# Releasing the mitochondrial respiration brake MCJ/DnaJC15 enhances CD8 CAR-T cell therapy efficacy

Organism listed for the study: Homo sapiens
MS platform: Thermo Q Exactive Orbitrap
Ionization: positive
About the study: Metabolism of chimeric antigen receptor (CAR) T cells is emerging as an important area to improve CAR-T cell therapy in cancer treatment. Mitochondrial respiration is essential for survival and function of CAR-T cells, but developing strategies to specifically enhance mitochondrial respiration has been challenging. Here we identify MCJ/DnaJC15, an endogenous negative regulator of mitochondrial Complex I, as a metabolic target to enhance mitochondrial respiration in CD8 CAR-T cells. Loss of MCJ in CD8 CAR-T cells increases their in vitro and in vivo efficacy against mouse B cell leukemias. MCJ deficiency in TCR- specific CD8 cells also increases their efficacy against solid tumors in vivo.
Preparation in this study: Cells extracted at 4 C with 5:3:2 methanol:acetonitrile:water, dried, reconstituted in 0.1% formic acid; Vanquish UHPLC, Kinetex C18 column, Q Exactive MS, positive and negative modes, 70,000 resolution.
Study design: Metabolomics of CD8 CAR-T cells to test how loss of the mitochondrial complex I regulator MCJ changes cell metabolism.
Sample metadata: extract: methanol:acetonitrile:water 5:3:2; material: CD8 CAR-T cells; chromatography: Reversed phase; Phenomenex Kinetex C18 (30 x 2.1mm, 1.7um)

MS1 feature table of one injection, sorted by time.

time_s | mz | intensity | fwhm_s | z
27 | 194.938 | 1.9e4 | 5 | -
27 | 109.076 | 7.8e4 | 12 | -
27 | 210.933 | 4.7e4 | 13 | -
27 | 464.129 | 3.0e4 | 4 | -
27 | 181.159 | 1.4e4 | 3 | -
28 | 123.092 | 4.6e4 | 12 | -
28 | 185.118 | 2.9e4 | 9 | -
28 | 181.993 | 2.5e4 | 7 | -
28 | 149.133 | 2.2e4 | 6 | -
28 | 186.019 | 1.7e4 | 2 | -
28 | 508.189 | 1.5e4 | 3 | -
28 | 88.076 | 1.6e5 | 31 | -
28 | 200.972 | 9.3e4 | 18 | -
28 | 84.960 | 6.1e4 | 18 | -
28 | 299.126 | 5.9e4 | 2 | -
28 | 185.154 | 5.5e4 | 25 | -
28 | 149.018 | 4.6e4 | 9 | -
28 | 130.123 | 3.7e4 | 19 | -
28 | 253.951 | 3.0e4 | 12 | -
28 | 126.091 | 2.8e4 | 11 | -
28 | 157.974 | 2.5e4 | 7 | -
28 | 151.123 | 2.4e4 | 7 | -
28 | 225.043 | 2.2e4 | 6 | -
28 | 177.128 | 1.8e4 | 3 | -
28 | 167.082 | 1.8e4 | 6 | -
28 | 268.104 | 1.6e4 | 2 | -
28 | 241.180 | 1.5e4 | 3 | -
28 | 187.127 | 1.5e4 | 2 | -
28 | 172.977 | 1.3e5 | 16 | -
28 | 131.974 | 1.2e5 | 20 | -
28 | 158.961 | 1.1e5 | 16 | -
28 | 171.993 | 9.5e4 | 13 | -
28 | 173.985 | 7.9e4 | 13 | -
28 | 241.216 | 5.0e4 | 21 | -
28 | 162.034 | 2.7e4 | 6 | -
28 | 625.237 | 2.1e4 | 6 | -
28 | 210.113 | 2.0e4 | 6 | -
28 | 135.117 | 1.9e4 | 5 | -
28 | 190.993 | 1.9e4 | 7 | -
28 | 186.956 | 1.8e4 | 2 | -
28 | 176.972 | 1.8e4 | 2 | -
28 | 167.143 | 1.8e4 | 4 | -
28 | 230.962 | 1.6e4 | 5 | -
29 | 214.988 | 7.9e4 | 16 | -
29 | 128.019 | 4.8e4 | 17 | -
29 | 269.247 | 2.3e4 | 11 | -
29 | 226.012 | 1.7e4 | 3 | -
29 | 165.128 | 1.6e4 | 4 | -
29 | 256.014 | 1.5e4 | 3 | -
29 | 214.004 | 7.8e4 | 12 | -
29 | 157.086 | 4.1e4 | 13 | -
29 | 171.035 | 2.4e4 | 10 | -
29 | 210.097 | 2.0e4 | 9 | -
30 | 458.689 | 7.5e4 | 2 | -
30 | 241.999 | 3.5e4 | 14 | -
30 | 172.206 | 1.9e4 | 4 | -
30 | 240.180 | 1.9e4 | 4 | -
30 | 239.149 | 5.9e4 | 4 | -
30 | 173.081 | 4.1e4 | 15 | -
30 | 454.110 | 1.7e4 | 2 | -
31 | 617.823 | 1.5e5 | 2 | -
31 | 256.851 | 1.3e5 | 3 | 3
31 | 823.429 | 1.3e5 | 2 | 3
31 | 618.199 | 1.2e5 | 2 | -
31 | 618.450 | 5.2e4 | 1 | -
31 | 617.697 | 5.0e4 | 2 | -
31 | 114.967 | 2.4e4 | 7 | -
31 | 599.390 | 1.5e5 | 1 | -
31 | 183.102 | 1.0e5 | 5 | -
31 | 358.207 | 8.5e4 | 1 | -
31 | 281.150 | 6.8e4 | 2 | -
32 | 448.290 | 1.0e5 | 1 | -
32 | 223.989 | 8.8e4 | 14 | -
32 | 289.162 | 8.2e4 | 1 | -
32 | 312.943 | 6.8e4 | 2 | -
32 | 315.134 | 6.8e4 | 2 | -
32 | 213.185 | 6.3e4 | 21 | -
32 | 371.101 | 5.9e4 | 21 | -
32 | 140.002 | 5.8e4 | 16 | -
32 | 191.053 | 5.5e4 | 17 | -
32 | 302.196 | 5.4e4 | 3 | -
32 | 413.266 | 4.7e4 | 6 | -
32 | 551.218 | 4.3e4 | 18 | -
32 | 155.070 | 4.1e4 | 21 | -
32 | 446.259 | 1.4e5 | 2 | -
32 | 304.212 | 1.2e5 | 1 | -
32 | 171.138 | 9.8e4 | 2 | -
32 | 91.053 | 9.6e4 | 1 | -
32 | 490.285 | 9.3e4 | 2 | -
32 | 116.107 | 8.8e4 | 31 | -
32 | 150.128 | 5.6e4 | 12 | -
32 | 97.969 | 5.5e4 | 2 | -
32 | 144.024 | 4.7e4 | 15 | -
32 | 610.184 | 4.3e4 | 8 | -
32 | 199.133 | 4.2e4 | 20 | -
32 | 200.201 | 4.0e4 | 3 | -
32 | 236.165 | 3.9e4 | 16 | -
32 | 474.291 | 1.4e5 | 1 | -
32 | 123.117 | 1.1e5 | 2 | -
32 | 163.075 | 8.0e4 | 18 | -
32 | 169.122 | 5.8e4 | 9 | -
32 | 228.232 | 5.6e4 | 27 | -
32 | 125.096 | 4.5e4 | 2 | -
32 | 151.075 | 4.1e4 | 21 | -
32 | 125.060 | 3.8e4 | 5 | -
32 | 261.917 | 3.8e4 | 8 | -
33 | 153.091 | 1.1e5 | 26 | -
33 | 107.085 | 8.8e4 | 3 | -
33 | 333.090 | 7.6e4 | 2 | -
33 | 213.112 | 5.7e4 | 3 | -
33 | 169.086 | 1.2e5 | 4 | -
33 | 165.031 | 1.2e5 | 28 | -
33 | 181.029 | 1.2e5 | 19 | -
33 | 237.955 | 9.4e4 | 6 | -
33 | 212.165 | 8.3e4 | 2 | -
33 | 111.968 | 7.1e4 | 22 | -
33 | 165.051 | 6.4e4 | 19 | -
33 | 139.963 | 6.2e4 | 14 | -
33 | 171.102 | 6.0e4 | 17 | -
33 | 187.097 | 3.9e4 | 3 | -
33 | 137.096 | 3.8e4 | 3 | -
33 | 109.101 | 1.2e5 | 3 | -
33 | 155.107 | 1.0e5 | 3 | -
33 | 302.144 | 7.9e4 | 22 | -
33 | 271.916 | 5.8e4 | 7 | -
33 | 294.191 | 5.6e4 | 2 | -
34 | 157.989 | 1.5e5 | 10 | -
34 | 227.128 | 8.3e4 | 3 | -
34 | 258.170 | 5.9e4 | 2 | -
34 | 124.076 | 4.7e4 | 29 | -
34 | 100.011 | 4.5e4 | 9 | -
34 | 195.102 | 4.5e4 | 9 | -
34 | 199.015 | 1.4e5 | 3 | -
34 | 344.207 | 1.3e5 | 1 | -
34 | 448.063 | 1.2e5 | 1 | -
34 | 89.507 | 1.1e5 | 10 | -
34 | 358.985 | 1.0e5 | 1 | -
34 | 397.080 | 9.5e4 | 1 | -
34 | 165.091 | 7.8e4 | 6 | -
34 | 144.957 | 7.4e4 | 5 | -
34 | 352.233 | 6.6e4 | 6 | -
34 | 179.107 | 6.2e4 | 8 | -
34 | 111.080 | 6.1e4 | 5 | -
34 | 114.073 | 5.9e4 | 3 | -
34 | 149.096 | 5.5e4 | 8 | -
34 | 113.060 | 9.6e4 | 3 | -
34 | 381.111 | 7.9e4 | 1 | -
34 | 156.991 | 5.0e4 | 10 | -
34 | 127.112 | 3.7e4 | 2 | -
35 | 135.117 | 1.5e5 | 2 | -
35 | 199.169 | 6.8e4 | 10 | -
35 | 171.102 | 4.8e4 | 4 | -
35 | 316.212 | 4.3e4 | 5 | -
35 | 199.999 | 1.2e5 | 9 | -
35 | 97.991 | 1.2e5 | 8 | -
35 | 155.991 | 9.8e4 | 11 | -
35 | 367.209 | 9.4e4 | 2 | -
35 | 354.285 | 8.9e4 | 3 | -
35 | 123.040 | 8.9e4 | 12 | -
35 | 287.889 | 7.7e4 | 5 | -
35 | 90.526 | 7.4e4 | 21 | -
35 | 214.123 | 7.2e4 | 2 | -
35 | 101.060 | 6.3e4 | 8 | -
35 | 142.948 | 6.0e4 | 6 | -
35 | 211.133 | 5.4e4 | 6 | -
35 | 302.196 | 5.4e4 | 2 | -
35 | 173.985 | 4.6e4 | 6 | -
35 | 232.961 | 4.3e4 | 4 | -
35 | 174.149 | 3.7e4 | 3 | -
35 | 413.266 | 3.5e4 | 5 | -
35 | 274.201 | 3.4e4 | 2 | -
35 | 115.075 | 3.4e4 | 6 | -
35 | 207.138 | 3.3e4 | 4 | -
35 | 125.096 | 3.2e4 | 4 | -
35 | 175.112 | 2.8e4 | 4 | -
36 | 140.011 | 1.3e5 | 2 | -
36 | 216.981 | 1.1e5 | 11 | -
36 | 111.039 | 8.8e4 | 11 | -
36 | 291.195 | 8.2e4 | 4 | -
36 | 331.915 | 6.9e4 | 9 | -
36 | 164.930 | 6.4e4 | 5 | -
36 | 312.943 | 5.6e4 | 5 | -
36 | 195.006 | 5.5e4 | 6 | -
36 | 390.285 | 4.8e4 | 2 | -
36 | 94.045 | 4.5e4 | 7 | -
36 | 173.960 | 4.2e4 | 5 | -
36 | 150.128 | 4.1e4 | 8 | -
36 | 145.035 | 3.8e4 | 4 | -
36 | 139.076 | 3.8e4 | 6 | -
36 | 376.233 | 3.7e4 | 3 | -
36 | 154.984 | 3.6e4 | 6 | -
36 | 119.090 | 3.5e4 | 3 | -
36 | 218.978 | 3.5e4 | 6 | -
36 | 138.055 | 3.5e4 | 2 | -
36 | 221.117 | 3.4e4 | 4 | -
36 | 171.993 | 3.4e4 | 2 | -
36 | 193.974 | 3.4e4 | 5 | -
36 | 84.044 | 3.3e4 | 6 | -
36 | 223.133 | 3.2e4 | 3 | -
36 | 174.957 | 3.0e4 | 2 | -
